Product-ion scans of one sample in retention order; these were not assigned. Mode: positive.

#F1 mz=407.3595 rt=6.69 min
strong (>30%): 133.0858 177.1130 239.1482
medium (5-30%): 97.1012 111.1144 113.1321 127.1479 134.0888 151.0952 169.1944 195.1231 213.2216 221.1383 240.1521 257.2460 259.2474 301.2739 311.2593 312.2503 358.2184 363.3123 364.3200
weak (<5%): 152.0985 155.0952 178.1168 188.1075 229.0869 237.8291

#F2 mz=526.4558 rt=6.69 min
strong (>30%): 327.1999 509.4037 510.4066
medium (5-30%): 88.0389 117.0883 133.0846 173.1523 174.1653 177.1128 183.2139 220.0096 221.1385 228.2421 228.8733 239.1475 255.2308 309.1873 309.2747 315.2880 326.2995 359.3203 421.3579 464.3075 476.8402 478.3394 490.3014 511.4094 524.6348

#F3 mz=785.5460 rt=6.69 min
strong (>30%): 283.2633 688.5189 693.4809
medium (5-30%): 133.0860 175.0901 212.1426 229.1410 239.1511 284.2699 311.2955 319.7000 459.2874 529.0156 654.7618 689.5259 690.5248 694.4857 714.0151 736.2648 771.7256 772.3278 772.8251 773.5492 777.0978 781.1434 782.7390 783.0012 783.5081

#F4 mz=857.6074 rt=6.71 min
strong (>30%): 133.0846 283.2631
medium (5-30%): 131.0738 155.0704 177.1122 225.1174 283.1812 284.2634 349.1871 371.2242 375.2011 393.2059 438.2416 459.2170 525.2875 543.3693 569.3156 613.3438 759.5406 776.5709 781.5231 818.9913 849.5013 850.0403 855.4261 855.5542 855.8378 856.0278

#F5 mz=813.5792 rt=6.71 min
strong (>30%): 283.2628 284.2660
medium (5-30%): 113.0618 133.0865 155.0691 177.1098 195.1275 199.1266 239.1770 255.2296 276.1506 283.1739 393.2051 420.2354 437.2336 441.2614 525.2866 570.3186 635.3119 732.5448 733.5378 733.5791 805.0255 806.0294 807.5098 811.5141 811.9416 812.0527

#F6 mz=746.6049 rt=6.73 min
strong (>30%): 133.0866 177.1107 239.1494 283.2619 284.2680 729.5369 730.5353 738.9807 739.4854 741.4702 741.9645
medium (5-30%): 189.0483 190.1242 221.1398 271.2588 283.1728 307.7211 328.2046 331.1709 498.3025 525.2831 558.9642 652.9018 686.3713 730.9821 740.4833 742.8041 743.4402

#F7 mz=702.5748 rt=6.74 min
strong (>30%): 133.0854 283.2648 685.5064
medium (5-30%): 146.0930 177.1123 183.2141 221.1362 265.1646 283.1747 284.2640 331.1736 359.3121 404.3554 408.9218 567.3058 582.6802 597.2979 637.7406 682.4135 686.5203 686.9462 694.9615 695.4656 695.9688 697.4382 697.9383 700.0757 700.4019

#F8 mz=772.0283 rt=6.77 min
strong (>30%): 283.2628 769.5113 770.0106 770.5134
medium (5-30%): 111.0425 133.0860 137.0587 177.1228 181.0836 239.2350 243.1219 284.2674 331.1728 375.2004 415.2557 437.2366 481.2615 525.2804 613.3397 697.3637 730.4409 730.9417 760.9929 761.5064 762.0027 763.9748 770.1599 770.3227

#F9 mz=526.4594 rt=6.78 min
strong (>30%): 255.2310 327.2018 509.4052 510.4068
medium (5-30%): 133.0870 177.1135 183.2100 221.1383 223.1558 256.2334 265.1614 271.2694 283.1699 283.2590 315.2896 328.2068 511.4077 512.4142
weak (<5%): 175.1297 178.1116 197.2236 199.1492 240.1468 269.2303 362.1868 397.2188 465.3707 507.2853

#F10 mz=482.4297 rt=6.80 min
strong (>30%): 283.1750 465.3777
medium (5-30%): 133.0873 177.1113 211.1991 233.1282 239.1470 255.2323 271.2643 284.1775 305.1945 315.2935 466.3827
weak (<5%): 134.0907 141.1658 193.1130 195.1212 199.1044 212.2095 235.1848 259.1165 293.6768 333.2953 376.9315 403.7679 450.7934 461.2715 468.3863

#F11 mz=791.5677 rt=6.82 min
strong (>30%): 283.2634
medium (5-30%): 133.0854 177.1109 239.1493 284.2658 287.1497 305.1579 437.2351 481.2574 783.0117
weak (<5%): 111.0422 125.0601 155.0723 217.1069 239.2390 261.1376 327.2102 349.1814 371.2231 393.2097 463.2462 525.2867 569.3121 752.4485 783.5175 784.0389 785.4910 785.9886

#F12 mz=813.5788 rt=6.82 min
strong (>30%): 283.2634 284.2659
medium (5-30%): 133.0865 155.0698 177.1105 255.2306 481.2601 525.2864 805.5278
weak (<5%): 113.0572 175.0959 239.1459 256.2341 283.1751 284.1752 287.1480 305.1592 311.2986 393.2083 437.2362 459.2814 543.3964 587.4193 805.0328 806.0213 811.4585 811.5187 812.0090

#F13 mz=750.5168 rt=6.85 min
strong (>30%): 283.2633 748.0003
medium (5-30%): 133.0840 177.1122 284.2659 481.2567 741.9615 747.5008 748.5032 749.0012
weak (<5%): 95.0848 155.0692 157.0837 239.1474 255.2314 283.1768 285.2660 287.1489 327.2883 331.1696 349.1832 393.2101 437.2350 499.3597 738.9894 739.4889 741.4594 747.9045

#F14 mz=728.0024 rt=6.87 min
strong (>30%): 283.2623 284.2657 725.4873 725.9871
medium (5-30%): 133.0836 177.1092 255.2279 261.1288 716.9704 717.4740 719.4471 719.9661 720.4511 726.4895
weak (<5%): 102.0730 131.0698 199.0980 243.1223 287.1521 331.1763 437.2354 481.2657 525.2918 645.0565 686.4160 717.9890 719.9453 724.4955

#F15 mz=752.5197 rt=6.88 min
strong (>30%): 283.2628 749.9752 750.4758
medium (5-30%): 133.0855 284.2673 285.2700 525.2892 741.4678 741.9595 749.0037 749.4446 750.9765
weak (<5%): 95.0502 177.1123 215.1592 222.1382 287.1534 305.1533 331.1739 349.1787 393.2055 407.3111 415.2564 437.2368 595.3411 740.4811 750.5680 750.7695

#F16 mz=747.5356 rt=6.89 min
strong (>30%): 283.2632
medium (5-30%): 133.0853 284.2667 738.9883 739.4830 741.4681
weak (<5%): 111.0430 134.0862 155.0692 175.0941 199.0930 217.1058 239.1494 243.1244 283.1671 287.1465 419.2273 437.2438 438.2365 481.2572 525.2923 526.2893 587.4133 631.0298 739.9843 742.4509 743.9562 745.9343

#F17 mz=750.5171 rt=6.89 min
strong (>30%): 283.2628 747.4966 747.9980
medium (5-30%): 133.0845 284.2656 738.9875 739.4863 741.4665 748.5012 748.9976
weak (<5%): 144.0765 155.0668 177.1115 199.0960 261.1364 287.1489 305.1590 311.2934 313.1610 331.1732 349.1838 393.2092 525.3109 588.4319 649.3197 708.4346 708.9251 739.9846

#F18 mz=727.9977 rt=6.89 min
strong (>30%): 283.2631 725.9860
medium (5-30%): 133.0852 284.2660 285.2677 716.9689 717.4703 725.4845 726.4886
weak (<5%): 109.1011 137.0604 151.0949 175.0969 177.1137 208.0936 243.1252 283.1693 287.1447 353.2261 371.2310 419.2232 437.2374 543.3788 607.2800 609.3075 719.4558 719.9529 720.4553

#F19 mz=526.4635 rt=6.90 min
strong (>30%): 327.2005 509.4039
medium (5-30%): 133.0869 177.1110 221.1376 265.1619 271.2663 283.2651 284.2617 315.2843 328.2042 329.2075 510.4050 511.4035 523.9824
weak (<5%): 124.0803 155.0946 183.2094 195.1227 222.1438 239.1465 240.2358 262.8771 283.1741 307.2116 309.1942 327.2805 461.7233

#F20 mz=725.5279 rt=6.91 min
strong (>30%): 283.2635
medium (5-30%): 133.0868 255.2306 284.2664 570.3251 642.3704 716.9707 717.4716 719.4538 719.9478 720.9339 722.5108
weak (<5%): 95.0499 196.1247 199.0928 233.1762 243.1226 283.1757 285.2639 349.1879 375.1919 437.2304 507.2729 525.9650 685.3965 686.4102 707.1251 722.4713

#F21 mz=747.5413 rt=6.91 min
strong (>30%): 283.2624
medium (5-30%): 133.0855 177.1118 284.2656 708.4248 738.9810 739.4981
weak (<5%): 155.0685 239.2353 243.1210 261.1425 285.2663 371.2259 375.1941 393.2090 437.2350 481.2547 495.2219 507.2820 525.2908 549.2803 631.4312 708.9222 719.4841 724.3903 741.4563 741.9591

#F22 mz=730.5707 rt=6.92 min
strong (>30%): 255.2310 283.2618
medium (5-30%): 133.0850 177.1117 256.2349 284.2657 713.4992 719.4542 719.9467 720.4508 727.9618 728.4619 728.9605
weak (<5%): 161.1167 210.1204 257.2356 284.1794 285.2755 287.1464 331.1757 387.3094 415.3427 675.4656 714.5056 715.4944 722.3000 727.4246 729.0676

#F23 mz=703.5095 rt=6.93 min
strong (>30%): 283.2632 284.2635
medium (5-30%): 113.1295 133.0868 137.0574 177.1108 239.2338 244.1282 305.1508 309.2796 365.1342 391.1829 393.2104 437.2413 438.2679 454.7185 481.2598 544.3944 578.7795 631.4441 664.9299 685.5283 694.9548 695.4629 695.9541 697.3682 697.4355 697.9387

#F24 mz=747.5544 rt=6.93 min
strong (>30%): 283.2628
medium (5-30%): 133.0853 284.2660 515.8240 738.9896 739.4904 741.4617
weak (<5%): 111.0457 124.0840 146.0952 167.0991 177.1127 239.2327 287.1484 393.2051 437.2338 481.2664 508.2794 543.3901 554.6898 607.3680 631.4297 653.3351 708.4286 708.9395 713.5265 719.4958 739.9806

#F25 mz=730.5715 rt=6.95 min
strong (>30%): 283.2639 727.9563
medium (5-30%): 107.0576 111.0772 133.0872 177.1095 186.0750 233.0673 239.2295 255.2310 256.2323 284.2675 305.1551 311.3041 327.2936 331.1796 365.1326 393.2069 445.1124 688.3414 692.4108 713.5057 719.4520 719.9485 720.4479 727.4304 728.4591 728.9659

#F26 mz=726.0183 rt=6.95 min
strong (>30%): 283.2642 716.9745
medium (5-30%): 99.0419 133.0851 177.1106 217.1029 221.1466 255.2357 265.2553 283.1837 284.2640 287.1535 305.1692 306.1525 411.3212 415.3430 437.2367 481.2511 682.3715 683.4053 697.4527 708.4621 717.4783 717.9845 718.4778 719.4476 719.9504 720.9495

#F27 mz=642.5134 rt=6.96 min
strong (>30%): 255.2315 283.2627 625.4489
medium (5-30%): 111.0373 117.0905 133.0853 149.0976 175.1362 177.1120 200.0982 239.2456 256.2352 259.9105 269.2431 284.2682 294.1570 308.2233 309.1944 309.2807 316.1799 353.9551 366.2198 626.4523 627.4736 631.3997 631.9012 637.3985 640.4159

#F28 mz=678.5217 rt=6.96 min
strong (>30%): 283.2644 337.1029 365.1372 397.2422 672.9432 673.4341
medium (5-30%): 95.0512 107.9645 133.0873 140.0811 160.1365 176.1625 177.1137 182.1230 218.2321 339.6716 349.8489 351.4274 361.8196 396.2641 434.8866 496.3424 609.3983 627.7478 664.4366 674.5384 676.3600 676.5255

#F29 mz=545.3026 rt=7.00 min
strong (>30%): 117.0883 142.9340 159.1017 189.1685 210.1158 213.1632 239.1280 246.1391 249.1489 250.1227 263.1483 264.1522 265.1678 281.2453 283.2545 286.2119 298.2082 309.2765 328.0654 329.2079 337.1123 347.1803 377.2654 421.3545 441.3093 465.3807 466.3993 488.3121

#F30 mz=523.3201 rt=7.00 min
strong (>30%): 443.3342 444.3391 509.4037
medium (5-30%): 133.0863 145.0987 157.1037 177.1119 179.1316 187.1069 202.8075 215.1504 227.2321 233.1765 239.1385 244.1687 262.2073 271.2602 315.2904 327.2004 421.3514 445.3289 468.1671 491.3763 503.3209 510.4034 512.3667 521.2017 521.2888

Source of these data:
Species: Homo sapiens
Instrument: maXis
This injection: material: skin swab
Title: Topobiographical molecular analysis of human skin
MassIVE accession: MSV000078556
